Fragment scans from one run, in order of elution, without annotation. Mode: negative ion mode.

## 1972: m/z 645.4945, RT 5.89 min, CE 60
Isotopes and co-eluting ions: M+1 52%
313.8795 ... 0.87
474.8620 ... 0.96
520.8233 ... 1.00
579.6161 ... 0.92

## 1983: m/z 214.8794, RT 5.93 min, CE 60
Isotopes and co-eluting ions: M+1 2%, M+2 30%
61.9869 ... 0.55
122.8929 ... 1.00
144.0079 ... 0.17

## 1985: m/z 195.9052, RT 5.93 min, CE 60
61.9869 ... 0.20
103.9188 ... 1.00
160.8410 ... 0.80

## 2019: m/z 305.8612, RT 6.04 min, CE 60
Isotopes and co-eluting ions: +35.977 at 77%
63.8620 ... 0.70
80.9730 ... 0.78
81.3085 ... 0.84
89.5219 ... 0.88
122.8095 ... 0.94
203.7524 ... 1.00
286.5202 ... 0.82

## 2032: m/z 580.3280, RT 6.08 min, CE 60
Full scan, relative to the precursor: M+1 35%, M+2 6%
70.9316 ... 0.11
81.9089 ... 0.13
88.0488 ... 0.11
116.0492 ... 1.00
143.1712 ... 0.11
144.0443 ... 0.63
216.0663 ... 0.12
246.1829 ... 0.12
350.1586 ... 0.12
359.6897 ... 0.14
424.1591 ... 0.15
488.9067 ... 0.13
520.8691 ... 0.20

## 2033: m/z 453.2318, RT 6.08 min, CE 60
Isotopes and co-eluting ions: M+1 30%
79.9559 ... 0.06
96.9588 ... 1.00

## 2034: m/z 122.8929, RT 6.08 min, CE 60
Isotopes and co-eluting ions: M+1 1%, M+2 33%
59.7208 ... 0.88
70.3416 ... 1.00
70.6472 ... 0.97
74.7348 ... 0.84
77.9468 ... 0.80
81.8703 ... 0.97

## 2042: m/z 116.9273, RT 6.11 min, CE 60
99.9244 ... 1.00
100.9244 ... 0.08
116.9272 ... 0.12

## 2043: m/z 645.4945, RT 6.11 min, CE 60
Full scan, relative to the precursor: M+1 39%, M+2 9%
69.8931 ... 0.80
106.9197 ... 0.83
129.1544 ... 0.85
267.3129 ... 0.96
352.7043 ... 0.98
370.0499 ... 0.90
401.8755 ... 1.00
406.7499 ... 0.94
411.7566 ... 0.96
639.8812 ... 0.96

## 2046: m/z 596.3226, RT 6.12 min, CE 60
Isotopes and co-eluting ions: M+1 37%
82.9201 ... 0.20
160.0396 ... 1.00
176.9843 ... 0.26
381.1482 ... 0.22
463.9707 ... 0.23

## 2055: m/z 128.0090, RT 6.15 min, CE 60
55.9042 ... 0.46
70.3870 ... 0.51
78.6499 ... 0.46
90.0560 ... 0.47
92.3423 ... 1.00
115.2497 ... 0.56

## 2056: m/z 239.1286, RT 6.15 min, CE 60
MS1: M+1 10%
54.0045 ... 0.07
61.9867 ... 0.11
95.0488 ... 0.39
101.9236 ... 1.00
139.0387 ... 0.69

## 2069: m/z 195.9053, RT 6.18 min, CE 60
61.9869 ... 0.20
103.9189 ... 1.00
160.8410 ... 0.67

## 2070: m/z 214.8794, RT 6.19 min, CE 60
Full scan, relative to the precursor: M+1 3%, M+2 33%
61.9870 ... 0.56
122.8929 ... 1.00
144.0079 ... 0.19

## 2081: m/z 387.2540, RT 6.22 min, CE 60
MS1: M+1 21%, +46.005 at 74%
50.8878 ... 0.45
58.4729 ... 0.44
92.3429 ... 1.00
121.5887 ... 0.52
187.4148 ... 0.54
336.6809 ... 0.59

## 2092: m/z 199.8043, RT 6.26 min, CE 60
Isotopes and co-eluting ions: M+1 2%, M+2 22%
61.9869 ... 0.09
162.8380 ... 0.94
164.8349 ... 1.00

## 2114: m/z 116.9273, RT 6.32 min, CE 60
99.9244 ... 1.00
100.9245 ... 0.13
116.9271 ... 0.13

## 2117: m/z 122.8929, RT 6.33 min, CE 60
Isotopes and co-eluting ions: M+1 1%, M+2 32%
55.7768 ... 0.58
65.7972 ... 0.68
88.7123 ... 0.74
92.3409 ... 1.00

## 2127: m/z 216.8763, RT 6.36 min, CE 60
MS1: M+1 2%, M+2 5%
61.9870 ... 0.63
124.8900 ... 1.00

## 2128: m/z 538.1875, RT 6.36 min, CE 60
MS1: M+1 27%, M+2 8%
78.9576 ... 1.00
79.9560 ... 0.08
96.9585 ... 0.09
140.8901 ... 0.04

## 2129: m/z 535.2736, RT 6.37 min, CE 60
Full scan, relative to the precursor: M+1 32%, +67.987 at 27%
78.9576 ... 0.06
79.9560 ... 1.00
83.0488 ... 0.13
95.9508 ... 0.26
96.9586 ... 0.36
148.0026 ... 0.06
163.0065 ... 0.06
226.9735 ... 0.06
280.3378 ... 0.06

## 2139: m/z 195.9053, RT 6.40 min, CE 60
61.9869 ... 0.21
103.9188 ... 1.00
160.8410 ... 0.94

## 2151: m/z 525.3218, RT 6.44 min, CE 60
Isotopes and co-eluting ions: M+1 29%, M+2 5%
61.9869 ... 1.00
77.0167 ... 0.70
78.9577 ... 0.61
94.8766 ... 0.61
96.9583 ... 0.63
321.9435 ... 0.75
462.8726 ... 0.80

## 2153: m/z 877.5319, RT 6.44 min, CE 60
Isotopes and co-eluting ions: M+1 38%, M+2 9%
61.7412 ... 0.10
65.5987 ... 0.11
68.2776 ... 0.10
69.1026 ... 0.09
78.9577 ... 1.00
79.4291 ... 0.11
92.3418 ... 0.13
95.1599 ... 0.12
185.4615 ... 0.12
220.4022 ... 0.13
439.9391 ... 0.13

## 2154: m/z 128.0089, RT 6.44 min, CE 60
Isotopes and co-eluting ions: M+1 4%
56.5843 ... 0.81
74.1168 ... 0.85
92.3431 ... 0.92
109.8844 ... 0.80
124.3782 ... 1.00

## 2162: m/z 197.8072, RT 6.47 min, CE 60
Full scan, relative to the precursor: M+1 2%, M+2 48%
61.9868 ... 0.09
160.8414 ... 0.41
162.8381 ... 1.00

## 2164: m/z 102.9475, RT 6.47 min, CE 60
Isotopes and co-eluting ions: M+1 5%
55.3095 ... 0.25
60.0027 ... 0.30
87.9238 ... 0.60
92.3446 ... 1.00

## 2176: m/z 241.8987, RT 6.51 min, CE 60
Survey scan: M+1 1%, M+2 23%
61.9869 ... 0.19
103.9188 ... 1.00

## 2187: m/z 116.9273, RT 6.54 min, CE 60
99.9244 ... 1.00
100.9245 ... 0.10
116.9273 ... 0.13

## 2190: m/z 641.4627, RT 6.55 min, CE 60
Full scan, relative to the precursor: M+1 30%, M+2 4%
74.8797 ... 0.67
74.8841 ... 0.69
172.8175 ... 0.98
203.8262 ... 0.77
213.8482 ... 0.77
231.1342 ... 0.90
268.1924 ... 0.83
349.0632 ... 0.92
513.8759 ... 1.00

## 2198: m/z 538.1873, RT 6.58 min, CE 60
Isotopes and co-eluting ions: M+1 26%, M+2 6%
62.9625 ... 0.05
78.9576 ... 1.00
136.9082 ... 0.05

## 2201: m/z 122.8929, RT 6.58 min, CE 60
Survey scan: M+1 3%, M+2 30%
57.0096 ... 0.61
70.0776 ... 0.63
73.6380 ... 0.71
76.6189 ... 0.66
92.3445 ... 1.00

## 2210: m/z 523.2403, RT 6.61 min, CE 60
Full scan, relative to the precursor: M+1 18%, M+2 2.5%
61.9868 ... 0.84
78.9576 ... 1.00
87.8897 ... 0.13
96.9589 ... 0.15
296.7998 ... 0.15
366.1641 ... 0.17
408.8386 ... 0.12

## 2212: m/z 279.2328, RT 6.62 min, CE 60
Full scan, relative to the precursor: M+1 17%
56.2692 ... 0.83
57.0330 ... 0.82
70.4670 ... 0.65
75.4191 ... 0.60
92.3439 ... 0.98
101.9916 ... 0.89
102.8436 ... 0.77
103.8325 ... 0.71
104.7661 ... 0.75
129.4849 ... 0.77
140.7109 ... 0.89
178.7601 ... 0.83
233.9675 ... 0.78
249.4728 ... 1.00

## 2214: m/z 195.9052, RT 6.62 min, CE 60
61.9869 ... 0.19
103.9189 ... 1.00
160.8410 ... 0.76

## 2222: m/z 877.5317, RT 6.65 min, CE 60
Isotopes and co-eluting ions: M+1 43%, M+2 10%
69.9124 ... 0.60
78.9577 ... 1.00
264.2307 ... 0.61
383.7187 ... 0.73
546.9919 ... 0.71
802.6622 ... 0.64
832.2773 ... 0.73
836.1774 ... 0.64

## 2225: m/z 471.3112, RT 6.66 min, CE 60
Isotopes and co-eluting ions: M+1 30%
177.9035 ... 0.89
325.8496 ... 0.93
384.0598 ... 0.94
453.3549 ... 1.00

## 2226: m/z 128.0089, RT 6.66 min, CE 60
77.2991 ... 0.95
83.1412 ... 0.83
96.5957 ... 1.00

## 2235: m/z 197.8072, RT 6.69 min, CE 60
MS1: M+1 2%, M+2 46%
61.9870 ... 0.14
160.8410 ... 0.37
162.8381 ... 1.00

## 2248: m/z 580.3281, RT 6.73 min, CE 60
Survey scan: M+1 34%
61.9870 ... 0.24
116.0492 ... 1.00
144.0443 ... 0.97
146.0608 ... 0.31
292.9309 ... 0.16
349.1431 ... 0.17

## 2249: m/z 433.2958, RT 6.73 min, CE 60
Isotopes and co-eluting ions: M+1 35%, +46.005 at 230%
78.9576 ... 1.00
83.0342 ... 0.52
132.8432 ... 0.59
153.8131 ... 0.52

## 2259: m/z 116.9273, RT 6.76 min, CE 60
99.9244 ... 1.00
100.9245 ... 0.11
116.9272 ... 0.13

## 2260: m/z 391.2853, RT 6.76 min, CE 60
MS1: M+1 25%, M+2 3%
57.0330 ... 0.22
69.0331 ... 0.74
95.0803 ... 0.09
121.0638 ... 0.10
123.0799 ... 0.14
154.8727 ... 0.09
256.8174 ... 0.10
343.2644 ... 0.49
345.2801 ... 0.23
352.9451 ... 0.11
391.2840 ... 1.00

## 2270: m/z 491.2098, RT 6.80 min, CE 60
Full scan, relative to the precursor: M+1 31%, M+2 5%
61.9869 ... 0.20
74.9526 ... 0.09
87.9237 ... 0.18
99.9244 ... 1.00
100.9243 ... 0.05
103.9189 ... 0.29
106.9423 ... 0.06
115.9194 ... 0.09
116.9272 ... 0.96
188.8011 ... 0.04
244.0862 ... 0.04
283.2774 ... 0.04
315.3198 ... 0.04

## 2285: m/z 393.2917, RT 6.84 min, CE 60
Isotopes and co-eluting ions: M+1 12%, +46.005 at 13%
57.0331 ... 0.79
61.9869 ... 0.22
69.0330 ... 1.00
260.2109 ... 0.18
303.6792 ... 0.15
344.2676 ... 0.61
346.2828 ... 0.62
393.2913 ... 0.32

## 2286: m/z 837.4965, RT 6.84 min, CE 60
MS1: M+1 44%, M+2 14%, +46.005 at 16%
161.8737 ... 0.92
303.2320 ... 0.93
544.9863 ... 1.00
614.5057 ... 0.91

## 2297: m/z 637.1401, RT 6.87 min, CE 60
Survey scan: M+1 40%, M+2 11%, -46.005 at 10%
52.0154 ... 0.38
62.0291 ... 0.36
64.9164 ... 0.35
99.9243 ... 0.64
116.9270 ... 1.00
219.1707 ... 0.41
502.9985 ... 0.44

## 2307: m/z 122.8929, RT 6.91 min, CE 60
50.9544 ... 0.41
62.4560 ... 0.33
62.9025 ... 0.36
85.8435 ... 0.54
92.3424 ... 1.00
93.2167 ... 0.39
93.4446 ... 0.52

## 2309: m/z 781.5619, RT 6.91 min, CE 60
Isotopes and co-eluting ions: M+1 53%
125.1624 ... 0.75
128.0239 ... 0.89
233.1965 ... 0.90
493.7577 ... 1.00
654.4203 ... 0.92
655.8418 ... 0.98

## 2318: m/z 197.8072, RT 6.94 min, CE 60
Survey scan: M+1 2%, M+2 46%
61.9868 ... 0.11
160.8411 ... 0.34
162.8380 ... 1.00

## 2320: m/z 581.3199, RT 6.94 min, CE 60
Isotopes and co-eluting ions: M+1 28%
61.9869 ... 1.00
116.0492 ... 0.04

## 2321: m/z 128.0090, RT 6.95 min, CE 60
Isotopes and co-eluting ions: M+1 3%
52.0837 ... 0.14
70.9740 ... 0.15
92.3414 ... 1.00

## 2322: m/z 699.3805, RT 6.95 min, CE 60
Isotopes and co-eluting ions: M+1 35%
59.0123 ... 0.79
109.8728 ... 0.74
150.0512 ... 0.86
163.9957 ... 0.69
293.8167 ... 0.78
433.0684 ... 0.92
520.6890 ... 1.00
523.7905 ... 0.87
529.6957 ... 0.82

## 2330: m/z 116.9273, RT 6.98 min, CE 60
99.9244 ... 1.00
100.9245 ... 0.11
116.9272 ... 0.13

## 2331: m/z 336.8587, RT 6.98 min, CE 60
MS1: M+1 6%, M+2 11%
64.9519 ... 0.39
72.0248 ... 0.39
87.9238 ... 1.00
257.2017 ... 0.50

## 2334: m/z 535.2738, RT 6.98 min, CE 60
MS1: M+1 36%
61.9869 ... 0.21
78.9573 ... 0.22
79.9557 ... 0.19
96.9586 ... 1.00
309.9337 ... 0.12
467.8634 ... 0.14

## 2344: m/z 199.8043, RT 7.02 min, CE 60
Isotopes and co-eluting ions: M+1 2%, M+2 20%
61.9868 ... 0.28
73.0189 ... 0.05
101.1048 ... 0.08
137.1553 ... 0.05
162.8380 ... 1.00
164.8349 ... 0.82

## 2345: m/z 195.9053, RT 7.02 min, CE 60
61.9869 ... 0.22
103.9189 ... 0.96
160.8410 ... 1.00

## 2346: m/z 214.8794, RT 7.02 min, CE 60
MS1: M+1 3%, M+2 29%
61.9869 ... 0.61
122.8929 ... 1.00
144.0077 ... 0.24

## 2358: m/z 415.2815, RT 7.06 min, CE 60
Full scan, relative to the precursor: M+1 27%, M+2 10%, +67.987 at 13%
74.0232 ... 0.19
87.0549 ... 1.00
99.0552 ... 0.44
120.8624 ... 0.18
272.8155 ... 0.22

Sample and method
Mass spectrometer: Thermo Q Exactive Orbitrap
Run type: pooled QC
Sample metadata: material: Feces; chromatography: Reversed phase; ACQUITY UPLC HSS T3 (100 x 2.1mm, 1.8um); duration: 2 weeks
Project: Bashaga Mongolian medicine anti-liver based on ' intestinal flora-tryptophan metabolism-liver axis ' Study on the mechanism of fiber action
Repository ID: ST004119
